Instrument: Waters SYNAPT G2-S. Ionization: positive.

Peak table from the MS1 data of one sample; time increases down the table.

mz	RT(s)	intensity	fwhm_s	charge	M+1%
226.159	569	5.4e2	116	-	-
664.514	569	5.3e2	33	-	-
284.813	569	4.7e2	50	-	-
137.072	569	3.3e2	20	-	-
365.105	569	3.2e2	33	-	-
290.074	569	2.3e2	24	-	-
427.244	572	1.8e3	17	-	-
371.254	572	1.6e3	20	-	-
285.204	572	5.6e2	45	-	-
201.112	572	5.3e2	85	-	-
302.917	572	5.3e2	20	-	-
104.071	572	4.9e2	88	-	-
402.354	572	4.9e2	113	-	-
443.216	572	4.6e2	20	-	-
185.889	572	3.9e2	96	-	-
547.360	572	3.8e2	24	-	-
307.187	572	3.5e2	48	-	-
161.108	572	2.7e2	211	-	-
421.147	572	2.4e2	85	-	-
300.788	572	2.0e2	37	-	-
236.167	576	1.3e3	117	-	-
575.411	576	1.1e3	12	-	-
241.177	576	5.3e2	41	-	-
178.123	576	5.2e2	32	-	-
345.238	576	5.2e2	15	-	-
259.115	576	4.7e2	224	-	-
398.242	576	4.4e2	37	-	-
303.104	576	4.4e2	17	-	-
249.145	576	3.7e2	33	-	-
338.107	576	3.2e2	68	-	-
132.987	576	2.4e2	43	-	-
425.286	580	1.6e3	17	-	-
430.914	580	9.0e2	33	-	-
320.864	580	7.2e2	37	-	-
335.255	580	6.5e2	20	-	-
110.071	580	6.2e2	96	-	-
144.102	580	5.9e2	53	-	-
289.154	580	5.9e2	88	-	-
381.261	580	5.7e2	37	-	-
623.375	580	5.3e2	45	-	-
430.388	580	5.2e2	53	-	-
369.260	580	5.1e2	20	-	-
242.847	580	4.9e2	85	-	-
284.822	580	4.4e2	109	-	-
335.216	580	3.5e2	32	-	-
302.077	580	3.0e2	52	-	-
354.893	580	3.0e2	76	-	-
708.807	580	2.9e2	28	-	-
259.094	580	2.6e2	25	-	-
377.324	580	2.5e2	37	-	-
282.221	584	2.0e3	40	-	-
114.066	584	8.3e2	113	-	-
336.837	584	5.7e2	108	-	-
224.029	584	5.7e2	65	-	-
427.304	584	5.3e2	32	-	-
388.849	584	3.6e2	40	-	-
218.920	584	3.0e2	33	-	-
181.096	584	2.6e2	40	-	-
273.132	584	2.1e2	21	-	-
200.863	589	2.0e3	88	-	-
171.100	589	1.3e3	244	-	-
216.836	589	1.2e3	73	-	-
481.312	589	9.5e2	28	-	-
268.850	589	9.1e2	88	-	-
383.275	589	7.9e2	21	-	-
353.267	589	7.9e2	32	-	-
258.279	589	7.5e2	60	-	-
609.357	589	7.4e2	24	-	-
368.870	589	6.6e2	24	-	-
138.055	589	4.9e2	105	-	-
258.821	589	4.7e2	89	-	-
153.067	589	4.4e2	53	-	-
329.207	589	4.0e2	50	-	-
362.761	589	3.6e2	60	-	-
202.861	589	3.5e2	65	-	-
317.136	589	3.4e2	63	-	-
389.250	589	3.3e2	40	-	-
287.147	589	3.3e2	32	-	-
601.273	589	3.2e2	28	-	-
138.092	589	3.1e2	25	-	-
221.115	589	2.2e2	28	-	-
171.149	592	1.9e3	261	1	17
252.876	592	1.4e3	85	-	-
677.477	592	1.1e3	28	-	-
274.170	592	5.6e2	132	-	-
329.228	592	4.3e2	183	-	-
456.836	592	3.9e2	101	-	-
640.819	592	3.5e2	36	-	-
259.152	592	3.0e2	156	-	-
488.786	592	2.7e2	28	-	-
343.174	592	2.4e2	78	-	-
354.281	597	6.2e2	57	-	-
758.215	597	5.0e2	56	-	-
404.824	597	4.8e2	71	-	-
472.810	597	4.0e2	61	-	-
166.109	597	3.5e2	209	-	-
504.845	597	3.3e2	32	-	-
388.395	597	2.8e2	48	-	-
188.129	597	2.3e2	40	-	-
199.180	600	1.2e3	264	-	-
350.253	600	5.5e2	85	-	-
221.162	600	3.4e2	57	-	-
388.852	600	3.2e2	45	-	-
191.104	600	2.9e2	20	-	-
577.245	600	2.7e2	35	-	-
141.958	600	2.4e2	40	-	-
466.319	604	2.0e3	20	-	-
261.109	604	1.7e3	172	-	-
377.210	604	1.2e3	28	-	-
289.123	604	1.1e3	48	-	-
194.118	604	1.0e3	76	-	-
176.118	604	1.0e3	40	-	-
109.076	604	9.1e2	228	-	-
233.078	604	8.3e2	260	-	-
216.128	604	6.5e2	109	-	-
136.022	604	6.1e2	68	-	-
285.130	604	5.4e2	56	-	-
359.104	604	5.2e2	23	-	-
350.267	604	5.0e2	28	-	-
719.525	604	4.8e2	56	-	-
313.162	604	4.8e2	145	-	-
305.156	604	4.1e2	241	-	-
771.610	604	3.8e2	41	-	-
280.097	604	3.7e2	124	-	-
308.207	604	3.7e2	64	-	-
232.811	604	3.5e2	88	-	-
227.126	604	3.3e2	61	-	-
251.127	604	3.0e2	36	-	-
181.108	604	2.8e2	40	-	-
271.115	604	2.7e2	20	-	-
235.131	604	2.4e2	53	-	-
361.146	608	1.3e3	253	-	-
271.154	608	8.7e2	21	-	-
215.089	608	7.2e2	213	-	-
216.130	608	5.2e2	33	-	-
781.150	608	4.5e2	36	-	-
151.087	608	4.3e2	137	-	-
174.104	608	3.6e2	41	-	-
126.078	608	3.2e2	36	-	-
787.579	608	3.2e2	45	-	-
148.112	608	2.6e2	60	-	-
338.341	608	2.4e2	32	-	-
327.099	612	1.3e3	25	-	-
284.294	612	1.2e3	16	-	-
243.120	612	1.1e3	188	-	-
213.146	612	8.9e2	168	-	-
343.130	612	7.3e2	28	-	-
556.770	612	5.0e2	20	-	-
759.218	612	4.9e2	41	-	-
333.151	612	4.1e2	56	-	-
250.867	612	3.8e2	44	-	-
114.092	612	3.7e2	176	-	-
164.144	612	2.9e2	53	-	-
770.848	612	2.9e2	128	-	-
120.081	612	2.2e2	20	-	-
279.093	617	1.6e3	256	-	-
230.248	617	1.1e3	208	-	-
245.098	617	8.6e2	28	-	-
152.119	617	6.6e2	92	-	-
379.113	617	6.4e2	16	-	-
449.197	617	5.2e2	109	-	-
779.146	617	4.6e2	56	-	-
758.224	617	4.5e2	51	-	-
780.147	617	4.1e2	32	-	-
443.327	617	2.4e2	32	-	-
130.159	617	2.3e2	53	-	-
572.745	617	2.1e2	20	-	-
257.136	620	1.3e3	260	-	-
271.187	620	1.0e3	101	-	-
189.113	620	7.1e2	135	-	-
368.867	620	4.9e2	32	-	-
760.213	620	3.9e2	36	-	-
489.191	620	3.8e2	132	-	-
191.129	620	3.7e2	188	-	-
190.097	620	3.6e2	204	-	-
399.252	620	3.2e2	28	-	-
608.783	620	3.1e2	48	-	-
262.182	620	2.7e2	51	-	-
165.048	620	2.2e2	40	-	-
110.072	625	9.4e2	120	-	-
239.089	625	6.8e2	73	-	-
165.102	625	4.2e2	64	-	-
831.683	625	3.5e2	51	-	-
166.134	625	3.2e2	33	-	-
178.098	625	3.1e2	184	-	-
122.965	625	2.9e2	63	-	-
133.087	625	2.8e2	25	-	-
207.111	625	2.7e2	44	-	-
220.110	628	6.9e2	33	-	-
125.071	628	5.9e2	113	-	-
139.124	628	5.0e2	71	-	-
610.181	628	5.0e2	101	-	-
382.316	628	4.2e2	76	-	-
113.964	628	4.0e2	71	-	-
151.097	628	3.9e2	140	-	-
509.322	628	3.5e2	44	-	-
124.923	628	2.9e2	36	-	-
614.808	628	2.7e2	28	-	-
156.080	628	2.6e2	44	-	-
624.756	628	2.0e2	36	-	-
368.872	632	7.3e2	69	-	-
150.977	632	5.0e2	212	-	-
438.855	632	4.5e2	160	-	-
147.092	632	4.0e2	224	-	-
270.977	632	3.3e2	124	-	-
237.169	632	2.6e2	40	-	-
261.145	632	2.1e2	28	-	-
430.241	637	1.0e3	25	-	-
436.857	637	6.3e2	120	-	-
401.142	637	3.4e2	135	-	-
343.169	637	3.2e2	56	-	-
127.087	637	2.8e2	40	-	-
128.954	637	2.4e2	84	-	-
588.806	637	2.4e2	40	-	-
231.251	637	1.9e2	35	-	-
323.123	637	1.8e2	23	-	-
317.120	640	2.1e3	125	-	-
397.328	640	2.1e3	28	-	-
111.092	640	8.2e2	232	-	-
285.131	640	5.3e2	84	-	-
164.118	640	5.2e2	92	-	-
190.134	640	3.5e2	51	-	-
149.023	640	3.2e2	36	-	-
692.834	640	3.1e2	28	-	-
207.096	640	2.6e2	68	-	-
553.379	645	2.1e3	13	2	56
153.102	645	4.4e2	124	-	-
262.113	645	3.9e2	53	-	-
137.071	645	3.7e2	160	-	-
192.113	645	3.5e2	68	-	-
691.492	645	3.3e2	36	-	-
335.217	645	3.2e2	25	-	-
188.119	645	2.9e2	68	-	-
221.074	645	2.8e2	53	-	-
577.244	645	2.6e2	28	-	-
309.206	645	2.4e2	48	-	-
273.094	648	1.7e3	165	-	-
201.073	648	1.3e3	244	-	-
181.095	648	3.6e2	107	-	-
244.922	648	3.6e2	56	-	-
159.092	648	3.4e2	25	-	-
152.022	648	2.9e2	23	-	-
540.798	648	2.6e2	61	-	-
269.207	648	2.5e2	41	-	-
353.205	648	2.4e2	48	-	-
173.107	648	2.3e2	41	-	-
139.098	653	6.9e2	136	-	-
718.832	653	6.7e2	104	-	-
224.029	653	5.1e2	72	-	-
285.203	653	4.7e2	155	-	-
231.122	653	4.4e2	113	-	-
190.109	653	2.8e2	64	-	-
164.082	653	2.1e2	23	-	-
448.886	653	1.9e2	28	-	-
179.064	656	1.1e3	257	-	-
174.128	656	1.1e3	248	-	-
175.132	656	6.8e2	175	-	-
201.109	656	5.3e2	79	-	-
634.874	656	4.8e2	165	-	-
180.113	656	3.8e2	213	-	-
138.092	656	3.7e2	104	-	-
178.159	656	3.2e2	107	-	-
427.209	656	3.1e2	20	-	-
188.117	656	2.5e2	68	-	-
551.633	656	2.5e2	56	-	-
171.063	656	2.4e2	84	-	-
259.916	656	2.3e2	28	-	-
165.140	656	2.1e2	56	-	-
123.092	660	1.4e3	232	-	-
373.218	660	5.4e2	61	-	-
445.167	660	4.3e2	96	-	-
808.737	660	3.2e2	95	-	-
199.095	660	3.0e2	208	-	-
612.180	660	2.8e2	64	-	-
302.078	660	2.7e2	133	-	-
520.818	660	2.7e2	84	-	-
566.894	660	2.6e2	28	-	-
312.258	660	2.3e2	51	-	-
249.049	660	1.8e2	59	-	-
838.833	660	1.8e2	40	-	-
582.400	665	1.6e3	16	-	-
150.103	665	8.0e2	217	-	-
580.425	665	3.6e2	20	-	-
271.116	665	3.0e2	25	-	-
274.098	665	2.4e2	92	-	-
269.135	665	2.1e2	25	-	-
402.357	668	4.4e2	96	-	-
177.138	668	2.4e2	36	-	-
187.144	668	2.2e2	59	-	-
208.132	668	2.0e2	23	-	-
192.123	668	1.8e2	25	-	-
360.361	673	3.5e2	160	-	-
556.861	673	3.1e2	41	-	-
766.753	673	2.9e2	21	-	-
834.736	673	2.1e2	23	-	-
162.103	676	7.8e2	59	-	-
125.071	676	6.2e2	148	-	-
136.088	676	5.5e2	141	-	-
245.137	676	5.2e2	88	-	-
350.254	676	5.0e2	40	-	-
708.806	676	4.7e2	151	-	-
285.199	676	4.2e2	36	-	-
666.813	676	3.9e2	28	-	-
307.187	676	3.2e2	48	-	-
327.252	676	3.2e2	48	-	-
204.113	676	2.7e2	28	-	-
120.081	676	2.3e2	135	-	-
153.065	676	2.0e2	28	-	-
611.421	681	1.2e3	15	-	-
608.943	681	9.2e2	15	-	-
230.140	681	7.8e2	31	-	-
530.846	681	7.1e2	84	-	-
218.108	681	6.6e2	224	-	-
333.093	681	5.9e2	28	-	-
287.145	681	4.8e2	40	-	-
226.158	681	4.4e2	36	-	-
201.112	681	3.9e2	40	-	-
818.773	681	3.5e2	33	-	-
124.923	681	3.1e2	72	-	-
284.331	681	2.6e2	71	-	-
143.959	681	2.5e2	84	-	-
149.072	681	2.0e2	40	-	-
240.003	681	1.9e2	33	-	-
230.144	684	9.2e2	48	-	-
125.091	684	8.5e2	71	-	-
286.951	684	3.5e2	84	-	-
208.144	684	2.6e2	44	-	-
144.928	684	2.3e2	71	-	-
243.927	684	2.2e2	49	-	-
122.071	684	2.1e2	44	-	-
172.153	684	2.1e2	52	-	-
245.100	688	1.2e3	196	-	-
650.852	688	7.4e2	56	-	-
148.113	688	5.4e2	64	-	-
366.141	688	4.2e2	28	-	-
421.146	688	3.9e2	72	-	-
155.154	688	3.5e2	199	-	-
144.102	688	3.3e2	84	-	-
163.123	688	3.3e2	64	-	-
400.216	688	3.0e2	51	-	-
588.803	688	2.4e2	51	-	-
343.173	688	2.3e2	24	-	-
122.097	692	1.6e3	240	-	-
582.860	692	8.0e2	115	-	-
718.836	692	6.2e2	59	-	-
227.127	692	4.9e2	68	-	-
192.138	692	4.7e2	76	-	-
329.192	692	3.3e2	148	-	-
273.130	692	3.3e2	61	-	-
192.114	692	2.7e2	99	-	-
366.238	692	2.6e2	23	-	-
152.107	692	2.1e2	51	-	-
141.069	692	2.1e2	33	-	-
726.780	692	1.8e2	24	-	-
332.214	692	1.8e2	36	-	-
216.150	692	1.7e2	28	-	-
133.077	696	4.7e2	97	-	-
350.265	696	4.3e2	31	-	-
168.114	696	4.1e2	104	-	-
141.984	696	3.6e2	36	-	-
232.169	696	2.3e2	41	-	-
640.442	701	1.2e3	20	-	-
167.080	701	4.0e2	152	-	-
257.099	701	3.3e2	35	-	-
182.190	701	3.2e2	59	-	-
640.945	701	3.0e2	20	-	-
342.861	701	2.9e2	28	-	-
766.759	701	2.3e2	36	-	-
180.066	701	1.8e2	31	-	-
149.023	701	1.6e2	36	-	-
114.067	704	6.7e2	100	-	-
226.161	704	4.2e2	71	-	-
831.681	704	3.6e2	56	-	-
244.925	704	3.3e2	33	-	-
719.521	704	2.7e2	28	-	-
444.242	704	2.3e2	28	-	-
420.883	709	7.0e2	135	-	-
367.151	709	5.2e2	20	-	-
293.172	709	4.4e2	69	-	-
174.103	709	4.4e2	28	-	-
318.123	709	4.3e2	64	-	-
656.792	709	3.5e2	71	-	-
844.775	709	3.2e2	84	-	-
289.068	709	3.1e2	160	-	-
264.845	709	2.8e2	43	-	-
259.093	709	2.7e2	44	-	-
485.299	712	7.6e2	16	-	-
274.872	712	4.6e2	80	-	-
153.114	712	3.9e2	140	-	-
221.163	712	3.0e2	97	-	-
307.187	712	2.7e2	43	-	-
190.109	712	2.4e2	31	-	-
345.186	712	1.8e2	23	-	-
148.087	716	1.0e3	137	-	-
158.097	716	1.0e3	253	-	-
469.328	716	6.1e2	20	-	-
107.061	716	5.0e2	116	-	-
247.169	716	4.7e2	31	-	-
152.083	716	4.1e2	87	-	-
250.177	716	3.7e2	160	-	-
